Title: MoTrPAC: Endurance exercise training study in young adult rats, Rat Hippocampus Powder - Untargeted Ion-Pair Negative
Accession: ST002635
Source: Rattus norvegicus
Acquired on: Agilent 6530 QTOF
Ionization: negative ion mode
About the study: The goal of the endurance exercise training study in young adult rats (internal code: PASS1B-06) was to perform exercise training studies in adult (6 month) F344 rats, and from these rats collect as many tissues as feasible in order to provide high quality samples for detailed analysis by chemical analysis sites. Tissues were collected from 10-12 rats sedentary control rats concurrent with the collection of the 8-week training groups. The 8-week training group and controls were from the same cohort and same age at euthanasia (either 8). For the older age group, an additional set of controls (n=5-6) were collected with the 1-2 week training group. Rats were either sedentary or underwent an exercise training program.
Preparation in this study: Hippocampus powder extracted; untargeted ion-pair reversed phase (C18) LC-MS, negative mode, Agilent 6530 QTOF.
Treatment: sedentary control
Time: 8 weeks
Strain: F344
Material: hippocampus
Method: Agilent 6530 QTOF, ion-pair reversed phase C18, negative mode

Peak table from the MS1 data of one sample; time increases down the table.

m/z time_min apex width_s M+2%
456.995 2.60 1.5e3 25 -
702.996 2.60 1.3e3 16 -
622.971 2.60 1.2e3 4 -
556.970 2.61 3.1e3 24 -
480.985 2.61 2.6e3 23 -
545.014 2.61 1.5e3 15 -
574.953 2.61 1.3e3 9 -
554.968 2.61 1.2e3 13 -
538.997 2.63 2.1e3 13 -
662.987 2.63 1.3e3 18 -
598.954 2.63 1.2e3 9 -
608.910 2.63 1.1e3 18 -
656.949 2.65 1.3e3 18 -
698.939 2.65 1.2e3 19 -
463.012 2.68 2.3e3 27 -
504.999 2.68 1.2e3 54 -
598.958 2.70 1.7e3 15 -
562.987 2.70 1.5e3 10 -
422.997 2.70 1.4e3 20 -
558.969 2.70 1.3e3 12 -
516.955 2.71 1.8e3 14 -
580.986 2.71 1.6e3 20 -
299.005 2.71 1.2e3 27 -
558.963 2.73 1.4e3 20 -
658.944 2.73 1.4e3 17 -
374.993 2.75 1.6e3 25 -
476.963 2.78 1.3e3 19 -
498.982 2.80 2.0e3 22 -
576.942 2.80 1.4e3 11 -
656.953 2.83 1.3e3 45 -
216.854 2.85 2.8e3 56 -
482.981 2.86 1.4e3 24 -
492.941 2.86 1.3e3 6 -
534.916 2.90 1.1e3 41 -
966.000 2.95 2.5e3 4 -
1035.938 2.95 1.5e3 5 -
159.940 2.95 1.2e3 29 -
1051.946 2.96 3.8e3 8 -
1079.942 2.96 2.5e3 7 -
217.854 3.00 1.3e3 13 -
129.061 3.01 1.8e3 9 -
130.945 3.06 1.9e3 29 -
422.997 3.14 1.2e3 20 -
516.956 3.14 1.2e3 9 -
516.956 3.28 1.5e3 22 -
592.942 3.29 1.4e3 6 -
234.976 3.33 1.2e3 31 -
118.925 3.34 1.3e3 17 -
102.976 3.44 1.2e3 29 -
141.017 3.46 1.4e3 7 -
529.923 3.49 1.3e3 29 -
639.081 3.58 1.2e3 6 -
436.109 3.61 4.1e3 10 -
369.000 3.61 1.4e3 24 -
617.100 3.63 2.2e3 21 -
98.025 3.63 1.7e3 5 -
557.135 3.63 1.3e3 9 -
99.926 3.64 5.2e3 19 -
227.961 3.64 3.8e3 19 -
100.934 3.64 3.0e3 19 -
368.001 3.64 2.7e3 7 -
599.128 3.64 1.7e3 5 -
243.976 3.64 1.7e3 9 -
216.962 3.66 2.2e3 15 -
478.100 3.66 1.4e3 7 -
415.129 3.68 3.0e3 17 -
181.976 3.69 1.6e3 18 -
720.155 3.69 1.3e3 13 -
129.039 3.69 1.2e3 8 -
1067.048 3.71 1.3e3 19 -
131.916 3.71 1.3e3 4 -
346.012 3.73 2.0e3 23 -
267.073 3.74 5.3e3 19 -
202.983 3.74 1.5e3 13 -
165.961 3.76 1.1e3 13 -
803.235 3.78 1.8e3 17 -
351.014 3.78 1.5e3 16 -
228.961 3.78 1.4e3 13 -
201.981 3.79 5.3e3 18 -
315.081 3.79 4.2e3 28 -
467.038 3.79 1.5e3 27 -
704.188 3.79 1.4e3 16 -
535.154 3.81 4.5e3 22 -
347.017 3.81 1.8e3 19 -
825.217 3.81 1.4e3 16 -
268.076 3.81 1.2e3 9 -
726.173 3.81 1.2e3 12 -
349.019 3.83 3.3e3 22 -
185.970 3.83 1.5e3 8 -
636.074 3.83 1.4e3 12 -
316.084 3.84 1.1e3 16 -
639.081 3.88 1.4e3 14 -
353.029 3.89 2.0e3 17 -
337.063 3.93 1.5e3 16 -
515.046 3.94 2.1e3 11 -
678.064 3.96 1.7e3 23 -
537.028 3.99 1.5e3 12 -
700.045 3.99 1.3e3 10 -
706.063 3.99 1.2e3 12 45
1079.941 4.03 1.7e3 20 -
429.138 4.04 2.0e3 8 -
102.976 4.04 1.4e3 9 -
522.064 4.04 1.3e3 12 -
451.119 4.08 1.3e3 7 -
158.939 4.09 5.2e3 9 -
1037.932 4.09 2.4e3 19 -
217.003 4.11 1.4e3 7 -
130.945 4.11 1.4e3 8 -
282.084 4.11 1.3e3 7 -
565.177 4.11 1.3e3 8 -
234.977 4.13 1.3e3 7 -
683.111 4.13 1.3e3 13 -
117.929 4.13 1.3e3 14 -
216.854 4.14 1.5e3 6 -
199.851 4.14 1.3e3 9 -
586.107 4.23 1.4e3 8 -
698.213 4.24 3.5e3 6 -
601.072 4.24 1.8e3 8 -
100.933 4.26 3.8e3 10 -
415.122 4.26 3.3e3 8 -
88.041 4.28 1.7e3 9 -
643.984 4.28 1.1e3 16 -
436.052 4.29 5.5e3 10 -
125.966 4.29 4.5e3 11 -
320.988 4.29 2.4e3 13 46
622.001 4.31 2.1e3 10 -
317.980 4.31 1.6e3 16 -
639.975 4.31 1.3e3 12 -
442.069 4.31 1.3e3 13 -
473.000 4.34 1.4e3 16 -
1053.031 4.34 1.2e3 10 -
303.016 4.38 1.6e3 15 -
1037.931 4.43 2.5e3 58 -
365.135 4.46 1.8e3 12 -
498.173 4.49 2.6e3 11 -
1033.988 4.53 1.2e3 8 -
216.854 4.59 1.4e3 22 -
199.851 4.64 1.8e3 15 -
117.929 4.64 1.2e3 21 -
351.133 4.66 1.8e3 6 -
419.029 4.66 1.3e3 9 -
422.037 4.66 1.2e3 10 -
322.061 4.66 1.1e3 10 -
337.026 4.68 1.7e3 10 -
504.039 4.68 1.6e3 6 -
443.091 4.68 1.6e3 7 -
470.977 4.68 1.4e3 8 -
118.925 4.69 2.2e3 21 -
427.119 4.69 1.7e3 9 -
445.092 4.69 1.6e3 6 -
164.072 4.69 1.4e3 11 -
580.028 4.69 1.4e3 8 -
527.095 4.69 1.1e3 8 -
442.084 4.71 2.5e3 8 -
246.076 4.71 1.7e3 9 -
498.022 4.71 1.2e3 11 -
141.017 4.72 1.8e3 10 -
509.121 4.72 1.4e3 9 -
102.976 4.74 2.7e3 14 -
404.064 4.74 1.5e3 11 -
1038.932 4.76 1.2e3 45 -
130.945 4.81 2.3e3 16 -
652.178 4.82 2.9e3 13 -
620.137 4.82 1.4e3 17 -
627.018 4.86 1.5e3 18 -
429.030 4.86 1.3e3 7 -
997.188 4.89 2.2e3 11 -
634.154 4.89 1.5e3 13 -
428.027 4.91 5.7e3 17 -
975.207 4.91 4.6e3 10 -
603.041 4.91 1.7e3 14 -
383.115 4.91 1.6e3 10 -
569.103 4.92 4.7e3 16 -
660.053 4.92 1.6e3 16 -
645.089 4.94 2.3e3 14 -
474.967 4.94 1.3e3 33 -
234.976 5.01 1.2e3 48 -
365.919 5.04 1.4e3 30 -
159.940 5.06 1.2e3 60 -
217.003 5.07 2.0e3 35 -
134.895 5.09 1.2e3 46 -
425.081 5.16 2.3e3 12 -
742.147 5.19 1.1e3 10 -
529.925 5.21 1.4e3 52 -
557.987 5.21 1.3e3 16 -
579.969 5.21 1.2e3 11 -
543.021 5.22 2.0e3 14 -
558.992 5.22 1.9e3 10 -
447.921 5.22 1.6e3 35 -
966.000 5.22 1.4e3 26 -
933.159 5.22 1.2e3 11 -
891.113 5.24 4.2e3 8 17
467.036 5.24 2.3e3 14 -
913.096 5.24 1.9e3 8 -
549.038 5.24 1.2e3 13 -
544.979 5.26 2.9e3 13 -
562.988 5.26 1.2e3 18 -
580.974 5.27 1.6e3 5 -
560.995 5.27 1.5e3 12 -
429.950 5.27 1.2e3 27 -
